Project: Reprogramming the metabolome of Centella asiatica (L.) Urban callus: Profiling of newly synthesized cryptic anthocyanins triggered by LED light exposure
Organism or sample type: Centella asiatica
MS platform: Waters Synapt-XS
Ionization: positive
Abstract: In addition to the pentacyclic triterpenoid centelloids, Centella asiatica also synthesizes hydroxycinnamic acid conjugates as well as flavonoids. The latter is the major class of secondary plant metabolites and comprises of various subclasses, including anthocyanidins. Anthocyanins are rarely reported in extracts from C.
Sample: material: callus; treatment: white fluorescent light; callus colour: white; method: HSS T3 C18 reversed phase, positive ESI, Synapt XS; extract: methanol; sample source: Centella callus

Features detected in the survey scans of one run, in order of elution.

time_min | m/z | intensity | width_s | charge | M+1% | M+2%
5.30 | 307.128 | 4.6e2 | 4 | - | - | -
5.31 | 325.141 | 3.0e2 | 4 | - | - | -
5.31 | 490.238 | 2.6e2 | 1 | - | - | -
5.32 | 363.097 | 2.6e2 | 5 | - | - | -
5.34 | 311.155 | 3.5e2 | 1 | - | - | -
5.34 | 282.141 | 2.8e2 | 4 | - | - | -
5.36 | 194.133 | 2.5e2 | 3 | - | - | -
5.37 | 291.673 | 2.2e2 | 3 | - | - | -
5.37 | 180.104 | 4.0e2 | 5 | - | - | -
5.37 | 301.200 | 3.2e2 | 6 | - | - | -
5.38 | 289.119 | 2.4e2 | 3 | - | - | -
5.38 | 343.264 | 3.0e2 | 5 | - | - | -
5.39 | 388.209 | 2.2e2 | 2 | - | - | -
5.40 | 171.164 | 2.8e2 | 6 | - | - | -
5.40 | 476.227 | 3.3e2 | 3 | - | - | -
5.41 | 203.156 | 2.5e2 | 8 | - | - | -
5.41 | 224.148 | 3.0e2 | 18 | - | - | -
5.42 | 280.127 | 2.2e2 | 2 | - | - | -
5.42 | 371.132 | 3.0e2 | 4 | - | - | -
5.42 | 343.177 | 2.8e2 | 3 | 1 | 32 | -
5.43 | 200.005 | 3.4e2 | 25 | - | - | -
5.44 | 403.214 | 2.8e2 | 4 | - | - | -
5.44 | 413.104 | 2.2e2 | 3 | - | - | -
5.44 | 215.119 | 2.1e2 | 2 | - | - | -
5.45 | 392.119 | 2.8e2 | 3 | - | - | -
5.46 | 311.159 | 2.3e2 | 3 | - | - | -
5.46 | 260.182 | 6.1e2 | 5 | - | - | -
5.47 | 414.164 | 5.2e2 | 3 | - | - | -
5.47 | 243.099 | 2.6e2 | 5 | - | - | -
5.49 | 200.006 | 3.2e2 | 3 | - | - | -
5.49 | 191.011 | 2.2e2 | 4 | - | - | -
5.49 | 227.124 | 2.1e2 | 3 | - | - | -
5.49 | 190.123 | 2.8e2 | 14 | - | - | -
5.50 | 215.121 | 2.5e2 | 5 | - | - | -
5.50 | 310.150 | 2.3e2 | 4 | - | - | -
5.50 | 247.188 | 6.4e2 | 3 | - | - | -
5.50 | 347.133 | 5.8e2 | 2 | - | - | -
5.51 | 403.207 | 3.1e2 | 1 | - | - | -
5.52 | 281.174 | 5.6e2 | 5 | 1 | 23 | -
5.52 | 328.166 | 5.4e2 | 4 | - | - | -
5.52 | 247.186 | 5.4e2 | 3 | - | - | -
5.52 | 219.153 | 2.2e2 | 2 | - | - | -
5.53 | 329.204 | 2.5e2 | 5 | - | - | -
5.53 | 363.093 | 2.3e2 | 5 | - | - | -
5.53 | 401.274 | 7.4e2 | 5 | 1 | 23 | -
5.53 | 194.134 | 2.4e2 | 11 | - | - | -
5.54 | 310.154 | 2.7e2 | 2 | - | - | -
5.54 | 322.149 | 2.2e2 | 3 | - | - | -
5.54 | 403.213 | 2.2e2 | 2 | - | - | -
5.54 | 307.129 | 3.3e2 | 4 | - | - | -
5.54 | 343.172 | 2.2e2 | 3 | - | - | -
5.54 | 363.102 | 2.7e2 | 2 | - | - | -
5.55 | 227.120 | 2.6e2 | 4 | - | - | -
5.55 | 289.117 | 4.4e2 | 4 | - | - | -
5.55 | 200.007 | 3.0e2 | 5 | - | - | -
5.55 | 374.140 | 3.5e2 | 6 | - | - | -
5.56 | 304.166 | 2.3e2 | 3 | - | - | -
5.56 | 276.178 | 2.2e2 | 6 | - | - | -
5.56 | 254.185 | 2.7e2 | 5 | - | - | -
5.56 | 245.112 | 2.6e2 | 2 | - | - | -
5.57 | 302.195 | 2.1e2 | 4 | - | - | -
5.57 | 308.160 | 7.8e2 | 3 | - | - | -
5.58 | 304.172 | 2.6e2 | 1 | - | - | -
5.58 | 313.114 | 2.6e2 | 4 | - | - | -
5.58 | 158.015 | 2.4e2 | 8 | - | - | -
5.59 | 403.209 | 2.8e2 | 2 | - | - | -
5.59 | 166.099 | 2.6e2 | 1 | - | - | -
5.59 | 463.229 | 4.1e2 | 3 | 1 | 21 | -
5.60 | 380.181 | 5.1e2 | 8 | 1 | 21 | -
5.60 | 613.237 | 2.6e2 | 3 | - | - | -
5.60 | 460.220 | 2.3e2 | 3 | - | - | -
5.60 | 358.143 | 3.7e2 | 3 | - | - | -
5.60 | 233.169 | 3.2e2 | 6 | - | - | -
5.60 | 627.213 | 2.8e2 | 4 | - | - | -
5.61 | 613.226 | 2.5e2 | 2 | - | - | -
5.61 | 607.249 | 2.2e2 | 1 | 1 | 53 | -
5.61 | 195.082 | 2.6e2 | 2 | - | - | -
5.62 | 403.211 | 4.3e2 | 2 | 1 | 27 | -
5.62 | 318.119 | 3.9e2 | 1 | - | - | -
5.62 | 347.137 | 3.7e2 | 3 | - | - | -
5.62 | 316.112 | 2.8e2 | 3 | - | - | -
5.62 | 219.152 | 2.2e2 | 4 | - | - | -
5.62 | 612.235 | 7.9e2 | 9 | - | - | -
5.62 | 607.268 | 2.8e2 | 5 | - | - | -
5.62 | 171.164 | 2.7e2 | 8 | - | - | -
5.62 | 380.219 | 2.2e2 | 2 | - | - | -
5.62 | 440.249 | 4.9e2 | 5 | 1 | 40 | -
5.62 | 358.141 | 4.4e2 | 4 | 1 | 25 | -
5.62 | 448.178 | 2.6e2 | 2 | - | - | -
5.63 | 461.164 | 2.1e2 | 2 | - | - | -
5.63 | 197.110 | 2.4e2 | 4 | - | - | -
5.65 | 476.229 | 5.6e2 | 6 | - | - | -
5.65 | 318.107 | 3.1e2 | 2 | - | - | -
5.66 | 158.974 | 2.7e2 | 7 | - | - | -
5.66 | 200.006 | 2.2e2 | 4 | - | - | -
5.67 | 280.121 | 3.0e2 | 22 | - | - | -
5.67 | 402.207 | 2.8e2 | 4 | - | - | -
5.67 | 402.203 | 3.6e2 | 4 | - | - | -
5.67 | 414.161 | 3.4e2 | 4 | - | - | -
5.67 | 233.168 | 2.4e2 | 4 | - | - | -
5.68 | 203.156 | 7.1e2 | 4 | - | - | -
5.68 | 247.150 | 5.8e2 | 5 | - | - | -
5.68 | 330.147 | 2.9e2 | 5 | - | - | -
5.68 | 613.233 | 2.5e2 | 10 | - | - | -
5.69 | 171.163 | 2.1e2 | 2 | - | - | -
5.70 | 633.170 | 2.2e2 | 2 | - | - | -
5.70 | 208.072 | 3.5e2 | 8 | - | - | -
5.70 | 627.203 | 2.5e2 | 3 | 1 | 37 | -
5.70 | 224.148 | 2.3e2 | 9 | - | - | -
5.71 | 278.122 | 2.3e2 | 1 | - | - | -
5.71 | 561.218 | 3.3e2 | 3 | - | - | -
5.71 | 499.157 | 2.9e2 | 2 | - | - | -
5.71 | 223.127 | 2.8e2 | 6 | - | - | -
5.71 | 267.098 | 2.7e2 | 3 | - | - | -
5.71 | 633.163 | 2.4e2 | 2 | - | - | -
5.71 | 187.557 | 2.1e2 | 4 | - | - | -
5.72 | 389.075 | 2.7e2 | 5 | - | - | -
5.72 | 266.109 | 2.7e2 | 9 | - | - | -
5.72 | 928.306 | 2.5e2 | 3 | - | - | -
5.72 | 600.245 | 2.3e2 | 9 | - | - | -
5.73 | 250.086 | 7.8e2 | 8 | - | - | -
5.73 | 608.728 | 5.9e2 | 10 | 2 | 47 | -
5.73 | 321.088 | 3.6e2 | 5 | - | - | -
5.73 | 334.088 | 3.0e2 | 5 | - | - | -
5.73 | 928.282 | 2.6e2 | 2 | 1 | 52 | -
5.73 | 499.162 | 6.7e2 | 6 | - | - | -
5.73 | 481.153 | 5.0e2 | 2 | - | - | -
5.73 | 444.122 | 3.7e2 | 8 | - | - | -
5.73 | 425.109 | 3.4e2 | 4 | - | - | -
5.73 | 291.115 | 2.3e2 | 4 | - | - | -
5.73 | 340.100 | 2.2e2 | 3 | - | - | -
5.74 | 127.049 | 3.9e2 | 8 | - | - | -
5.74 | 908.335 | 3.0e2 | 5 | 1 | 51 | -
5.74 | 384.187 | 2.5e2 | 4 | - | - | -
5.74 | 340.190 | 4.3e2 | 3 | - | - | -
5.74 | 617.210 | 3.5e2 | 9 | 1 | 56 | -
5.74 | 470.149 | 3.0e2 | 9 | - | - | -
5.75 | 927.291 | 7.2e2 | 7 | - | - | -
5.75 | 358.118 | 5.2e2 | 5 | - | - | -
5.75 | 907.329 | 7.0e2 | 9 | - | - | -
5.75 | 481.150 | 6.1e2 | 5 | - | - | -
5.75 | 375.125 | 2.2e2 | 6 | - | - | -
5.75 | 489.167 | 2.1e2 | 3 | - | - | -
5.75 | 412.212 | 2.1e2 | 4 | - | - | -
5.75 | 936.285 | 7.1e2 | 16 | - | - | -
5.75 | 907.312 | 6.9e2 | 2 | - | - | -
5.75 | 937.300 | 3.8e2 | 3 | - | - | -
5.75 | 616.210 | 3.7e2 | 5 | 2 | 53 | -
5.75 | 335.086 | 2.8e2 | 7 | - | - | -
5.76 | 471.231 | 4.4e2 | 4 | 1 | 34 | -
5.76 | 278.116 | 3.9e2 | 4 | - | - | -
5.76 | 582.291 | 3.0e2 | 3 | 1 | 40 | -
5.76 | 469.150 | 2.8e2 | 5 | - | - | -
5.76 | 908.352 | 2.6e2 | 2 | - | - | -
5.76 | 315.097 | 2.4e2 | 3 | - | - | -
5.76 | 189.056 | 3.2e2 | 7 | - | - | -
5.76 | 507.181 | 2.3e2 | 4 | - | - | -
5.76 | 455.237 | 2.2e2 | 3 | - | - | -
5.77 | 643.166 | 2.9e2 | 7 | - | - | -
5.77 | 574.224 | 2.6e2 | 2 | - | - | -
5.77 | 545.223 | 2.4e2 | 9 | - | - | -
5.77 | 453.177 | 3.2e2 | 2 | - | - | -
5.77 | 357.181 | 3.2e2 | 3 | - | - | -
5.77 | 175.102 | 2.8e2 | 4 | - | - | -
5.77 | 380.165 | 2.2e2 | 3 | - | - | -
5.78 | 927.317 | 4.3e2 | 3 | 1 | 49 | -
5.78 | 937.290 | 3.6e2 | 5 | - | - | -
5.78 | 414.163 | 2.4e2 | 3 | - | - | -
5.78 | 245.169 | 2.3e2 | 5 | - | - | -
5.78 | 396.156 | 3.1e2 | 2 | - | - | -
5.78 | 642.165 | 4.9e2 | 18 | - | - | -
5.78 | 304.177 | 2.9e2 | 6 | - | - | -
5.78 | 609.227 | 2.8e2 | 2 | - | - | -
5.78 | 384.182 | 2.2e2 | 5 | - | - | -
5.79 | 396.163 | 2.9e2 | 3 | 1 | 41 | -
5.79 | 470.160 | 2.4e2 | 2 | 1 | 39 | -
5.79 | 266.107 | 2.4e2 | 5 | - | - | -
5.79 | 633.167 | 2.9e2 | 4 | - | - | -
5.79 | 334.092 | 2.5e2 | 2 | - | - | -
5.80 | 612.236 | 6.1e2 | 3 | 1 | 33 | -
5.80 | 278.116 | 4.1e2 | 2 | - | - | -
5.80 | 559.201 | 2.4e2 | 6 | - | - | -
5.81 | 442.176 | 5.3e2 | 7 | - | - | -
5.81 | 197.109 | 3.6e2 | 5 | - | - | -
5.81 | 208.073 | 3.6e2 | 15 | - | - | -
5.81 | 574.224 | 2.7e2 | 3 | 2 | 41 | -
5.81 | 523.243 | 2.5e2 | 5 | - | - | -
5.81 | 475.220 | 5.1e2 | 5 | - | - | -
5.81 | 927.269 | 4.2e2 | 1 | - | - | -
5.81 | 509.238 | 2.6e2 | 5 | - | - | -
5.82 | 268.105 | 2.8e2 | 3 | - | - | -
5.82 | 389.073 | 3.1e2 | 5 | - | - | -
5.82 | 291.114 | 2.5e2 | 5 | - | - | -
5.82 | 609.234 | 2.2e2 | 5 | - | - | -
5.83 | 936.271 | 4.4e2 | 2 | - | - | -
5.83 | 616.205 | 2.2e2 | 4 | - | - | -
5.83 | 544.222 | 7.9e2 | 7 | - | - | -
5.83 | 203.157 | 3.3e2 | 5 | - | - | -
5.83 | 334.091 | 2.8e2 | 2 | - | - | -
5.83 | 928.274 | 2.2e2 | 2 | - | - | -
5.83 | 642.152 | 2.9e2 | 5 | - | - | -
5.83 | 284.146 | 2.8e2 | 3 | - | - | -
5.83 | 316.110 | 2.3e2 | 3 | - | - | -
5.83 | 458.265 | 2.2e2 | 3 | 1 | 33 | -
5.84 | 199.125 | 4.0e2 | 5 | - | - | -
5.84 | 171.164 | 2.1e2 | 3 | - | - | -
5.84 | 208.070 | 3.8e2 | 5 | - | - | -
5.84 | 426.229 | 2.1e2 | 5 | - | - | -
5.85 | 221.139 | 6.2e2 | 2 | - | - | -
5.85 | 589.252 | 4.7e2 | 2 | - | - | -
5.85 | 583.366 | 2.3e2 | 2 | - | - | -
5.86 | 247.150 | 6.6e2 | 6 | - | - | -
5.86 | 251.171 | 4.8e2 | 4 | - | - | -
5.86 | 361.144 | 2.1e2 | 3 | - | - | -
5.86 | 613.218 | 2.1e2 | 2 | - | - | -
5.87 | 304.177 | 4.2e2 | 2 | - | - | -
5.87 | 907.318 | 5.4e2 | 4 | - | - | -
5.87 | 907.348 | 4.9e2 | 3 | - | - | -
5.87 | 499.167 | 4.1e2 | 3 | - | - | -
5.87 | 469.147 | 2.2e2 | 3 | - | - | -
5.88 | 442.174 | 4.4e2 | 7 | - | - | -
5.88 | 545.209 | 2.6e2 | 6 | - | - | -
5.88 | 439.257 | 2.1e2 | 6 | - | - | -
5.88 | 499.152 | 2.9e2 | 1 | - | - | -
5.88 | 928.266 | 2.4e2 | 2 | - | - | -
5.89 | 559.205 | 2.5e2 | 4 | - | - | -
5.89 | 453.172 | 2.3e2 | 8 | 1 | 41 | -
5.89 | 384.189 | 2.3e2 | 2 | - | - | -
5.89 | 358.118 | 3.5e2 | 3 | - | - | -
5.89 | 598.244 | 2.9e2 | 2 | - | - | -
5.89 | 526.200 | 2.8e2 | 3 | - | - | -
5.89 | 419.149 | 2.3e2 | 2 | - | - | -
5.89 | 384.149 | 5.4e2 | 3 | - | - | -
5.89 | 419.155 | 3.0e2 | 2 | - | - | -
5.89 | 375.126 | 2.4e2 | 2 | - | - | -
5.89 | 432.175 | 2.2e2 | 1 | - | - | -
5.90 | 321.089 | 2.7e2 | 2 | - | - | -
5.91 | 475.222 | 4.2e2 | 4 | - | - | -
5.91 | 334.092 | 3.0e2 | 7 | - | - | -
5.91 | 321.084 | 2.7e2 | 4 | - | - | -
5.91 | 187.557 | 2.2e2 | 4 | - | - | -
5.91 | 448.191 | 2.1e2 | 3 | - | - | -
5.91 | 927.297 | 5.2e2 | 5 | - | - | -
5.91 | 469.154 | 3.3e2 | 6 | - | - | -
5.91 | 609.227 | 2.8e2 | 2 | - | - | -
5.91 | 280.120 | 2.3e2 | 3 | - | - | -
5.91 | 391.122 | 2.8e2 | 3 | - | - | -
5.91 | 409.254 | 2.6e2 | 4 | - | - | -
5.91 | 559.196 | 2.4e2 | 6 | - | - | -
5.91 | 384.176 | 2.2e2 | 2 | - | - | -
5.91 | 224.144 | 2.1e2 | 4 | - | - | -
5.91 | 559.213 | 2.1e2 | 5 | - | - | -
5.92 | 612.250 | 2.6e2 | 2 | - | - | -
5.92 | 506.240 | 2.5e2 | 1 | - | - | -
5.92 | 612.229 | 2.5e2 | 2 | - | - | -
5.93 | 308.197 | 3.7e2 | 4 | - | - | -
5.93 | 937.293 | 3.2e2 | 5 | 1 | 44 | 39
5.93 | 928.294 | 3.1e2 | 6 | 1 | 71 | -
5.93 | 937.281 | 3.0e2 | 5 | 1 | 50 | 41
5.93 | 387.179 | 2.2e2 | 2 | - | - | -
5.93 | 907.333 | 6.4e2 | 6 | 1 | 37 | -
5.93 | 414.268 | 4.8e2 | 3 | - | - | -
5.93 | 414.273 | 4.6e2 | 5 | 1 | 25 | -
5.93 | 284.145 | 2.8e2 | 6 | - | - | -
5.93 | 432.183 | 2.5e2 | 3 | - | - | -
5.93 | 643.174 | 2.2e2 | 5 | - | - | -
5.94 | 340.189 | 3.9e2 | 9 | - | - | -
5.94 | 538.183 | 2.8e2 | 6 | - | - | -
5.94 | 435.149 | 2.5e2 | 6 | 1 | 31 | -
5.94 | 908.348 | 2.1e2 | 2 | - | - | -
5.94 | 425.105 | 3.4e2 | 6 | - | - | -
5.94 | 612.234 | 2.8e2 | 3 | - | - | -
5.94 | 616.212 | 2.3e2 | 8 | - | - | -
5.94 | 507.175 | 2.1e2 | 5 | - | - | -
5.94 | 259.103 | 5.1e2 | 17 | - | - | -
5.94 | 202.125 | 3.5e2 | 5 | - | - | -
5.94 | 617.210 | 3.2e2 | 5 | - | - | -
5.94 | 189.057 | 2.9e2 | 7 | - | - | -
5.95 | 273.084 | 7.5e2 | 4 | - | - | -
5.95 | 268.153 | 6.8e2 | 16 | - | - | -
5.95 | 233.076 | 3.3e2 | 17 | - | - | -
5.95 | 321.089 | 3.2e2 | 2 | - | - | -
5.95 | 375.123 | 2.9e2 | 2 | - | - | -
5.95 | 574.212 | 2.8e2 | 4 | - | - | -
5.95 | 908.336 | 2.4e2 | 1 | - | - | -
5.95 | 609.221 | 2.3e2 | 2 | - | - | -
5.95 | 600.234 | 2.2e2 | 4 | - | - | -
5.95 | 927.288 | 7.4e2 | 10 | - | - | -
5.95 | 250.086 | 6.6e2 | 5 | - | - | -
5.95 | 415.153 | 4.8e2 | 4 | 1 | 41 | 28
5.95 | 618.202 | 2.2e2 | 2 | - | - | -
5.95 | 574.223 | 3.2e2 | 4 | - | - | -
5.95 | 545.226 | 3.0e2 | 6 | - | - | -
5.95 | 159.042 | 3.0e2 | 7 | - | - | -
5.95 | 315.098 | 2.2e2 | 3 | - | - | -
5.96 | 470.151 | 3.0e2 | 11 | - | - | -
5.96 | 476.212 | 2.6e2 | 2 | - | - | -
5.96 | 291.117 | 2.4e2 | 2 | - | - | -
5.96 | 463.140 | 2.3e2 | 8 | - | - | -
5.96 | 616.200 | 2.2e2 | 3 | - | - | -
5.96 | 384.179 | 2.2e2 | 2 | - | - | -
5.96 | 471.151 | 2.1e2 | 8 | - | - | -
5.96 | 475.220 | 7.1e2 | 3 | 1 | 25 | -
5.96 | 178.066 | 6.5e2 | 6 | - | - | -
5.97 | 314.102 | 3.8e2 | 14 | - | - | -
5.97 | 582.292 | 3.2e2 | 3 | - | - | -
5.97 | 461.666 | 2.5e2 | 2 | - | - | -
5.98 | 907.315 | 4.3e2 | 2 | - | - | -
5.99 | 250.084 | 3.0e2 | 3 | - | - | -
5.99 | 432.176 | 3.0e2 | 3 | - | - | -
5.99 | 194.135 | 2.4e2 | 7 | - | - | -
5.99 | 271.165 | 2.4e2 | 2 | - | - | -
5.99 | 672.195 | 2.1e2 | 2 | 1 | 42 | -
6.01 | 207.067 | 2.7e2 | 3 | - | - | -
6.02 | 181.064 | 2.5e2 | 2 | - | - | -
6.02 | 213.140 | 7.3e2 | 2 | - | - | -
6.03 | 310.175 | 2.6e2 | 5 | - | - | -
6.03 | 349.085 | 7.5e2 | 3 | - | - | -
6.03 | 315.132 | 4.0e2 | 4 | - | - | -
6.04 | 279.157 | 2.7e2 | 2 | - | - | -
6.04 | 163.053 | 2.7e2 | 5 | - | - | -
6.04 | 195.131 | 2.6e2 | 2 | - | - | -
6.04 | 496.721 | 2.2e2 | 2 | - | - | -
6.04 | 213.143 | 7.0e2 | 5 | - | - | -
6.04 | 419.157 | 2.3e2 | 3 | - | - | -
6.05 | 384.145 | 7.6e2 | 1 | - | - | -
6.05 | 256.156 | 7.2e2 | 3 | 2 | 28 | -
6.05 | 385.138 | 2.2e2 | 4 | - | - | -
6.05 | 277.671 | 4.2e2 | 2 | 2 | 33 | -
6.06 | 378.208 | 3.1e2 | 4 | - | - | -
6.06 | 475.244 | 2.3e2 | 2 | - | - | -
6.06 | 254.108 | 2.2e2 | 6 | - | - | -
6.06 | 280.119 | 2.2e2 | 3 | - | - | -
6.07 | 290.108 | 2.2e2 | 2 | - | - | -
6.07 | 276.194 | 5.4e2 | 4 | - | - | -
6.07 | 247.182 | 2.4e2 | 3 | - | - | -
6.07 | 391.120 | 2.8e2 | 3 | - | - | -
6.08 | 171.164 | 2.2e2 | 8 | - | - | -
6.09 | 283.189 | 6.0e2 | 4 | - | - | -
6.09 | 200.007 | 3.4e2 | 2 | - | - | -
6.09 | 404.575 | 2.2e2 | 6 | - | - | -
6.10 | 386.219 | 2.1e2 | 2 | - | - | -
6.10 | 561.253 | 3.7e2 | 4 | - | - | -
6.10 | 248.153 | 2.1e2 | 4 | - | - | -
6.11 | 265.177 | 3.8e2 | 3 | - | - | -
6.11 | 176.089 | 3.5e2 | 4 | - | - | -
6.11 | 280.123 | 2.3e2 | 3 | - | - | -
6.11 | 313.154 | 2.3e2 | 1 | - | - | -
6.11 | 289.093 | 5.4e2 | 5 | - | - | -
6.11 | 308.198 | 3.4e2 | 4 | - | - | -
6.11 | 326.210 | 2.6e2 | 5 | 1 | 28 | -
6.12 | 431.168 | 6.0e2 | 3 | 1 | 28 | -
6.12 | 830.452 | 2.6e2 | 4 | - | - | -
6.13 | 561.245 | 3.3e2 | 2 | 2 | 72 | -
6.13 | 358.243 | 6.2e2 | 4 | - | - | -
6.13 | 299.126 | 2.3e2 | 5 | - | - | -
6.14 | 394.197 | 2.6e2 | 7 | - | - | -
6.15 | 344.213 | 2.3e2 | 3 | - | - | -
6.15 | 200.005 | 3.4e2 | 2 | - | - | -
6.15 | 224.148 | 3.3e2 | 9 | - | - | -
6.16 | 415.148 | 4.1e2 | 3 | - | - | -
6.17 | 588.285 | 7.8e2 | 3 | 1 | 28 | 19
6.18 | 380.223 | 2.3e2 | 3 | - | - | -
6.18 | 194.134 | 2.4e2 | 7 | - | - | -
6.18 | 430.171 | 5.8e2 | 3 | 1 | 23 | -
6.18 | 325.121 | 3.2e2 | 3 | - | - | -
6.20 | 163.053 | 2.5e2 | 3 | - | - | -
6.20 | 660.234 | 2.3e2 | 2 | 1 | 35 | -
6.20 | 200.006 | 2.9e2 | 10 | - | - | -
6.20 | 158.016 | 2.4e2 | 14 | - | - | -
6.21 | 243.100 | 3.4e2 | 4 | - | - | -
6.21 | 351.209 | 2.3e2 | 4 | - | - | -
6.21 | 266.137 | 2.8e2 | 1 | - | - | -
6.22 | 222.142 | 3.3e2 | 1 | - | - | -
6.22 | 280.120 | 3.0e2 | 11 | - | - | -
6.22 | 171.164 | 2.8e2 | 10 | - | - | -
6.23 | 158.975 | 2.8e2 | 12 | - | - | -
6.24 | 222.140 | 3.2e2 | 3 | - | - | -
6.24 | 400.215 | 4.4e2 | 3 | 1 | 26 | -
6.24 | 386.253 | 4.1e2 | 4 | - | - | -
6.24 | 363.152 | 2.9e2 | 2 | - | - | -
6.24 | 421.265 | 2.7e2 | 4 | - | - | -
6.25 | 445.227 | 2.4e2 | 1 | - | - | -
6.25 | 377.120 | 6.6e2 | 2 | - | - | -
6.25 | 203.157 | 6.1e2 | 3 | - | - | -
6.25 | 230.089 | 2.7e2 | 5 | - | - | -
6.27 | 355.264 | 3.6e2 | 4 | - | - | -
6.27 | 158.015 | 2.2e2 | 2 | - | - | -
6.27 | 546.278 | 3.9e2 | 4 | - | - | -
6.28 | 541.256 | 3.6e2 | 5 | - | - | -
6.28 | 528.263 | 2.3e2 | 4 | - | - | -
6.29 | 247.150 | 2.8e2 | 1 | - | - | -
6.29 | 144.093 | 7.9e2 | 4 | - | - | -
6.29 | 211.127 | 4.2e2 | 4 | - | - | -
6.29 | 143.084 | 2.6e2 | 2 | - | - | -
6.29 | 146.073 | 5.3e2 | 4 | - | - | -
6.30 | 159.106 | 5.3e2 | 4 | - | - | -
6.30 | 246.145 | 5.0e2 | 5 | - | - | -
6.30 | 541.248 | 3.9e2 | 3 | - | - | -
6.31 | 207.121 | 5.0e2 | 5 | - | - | -
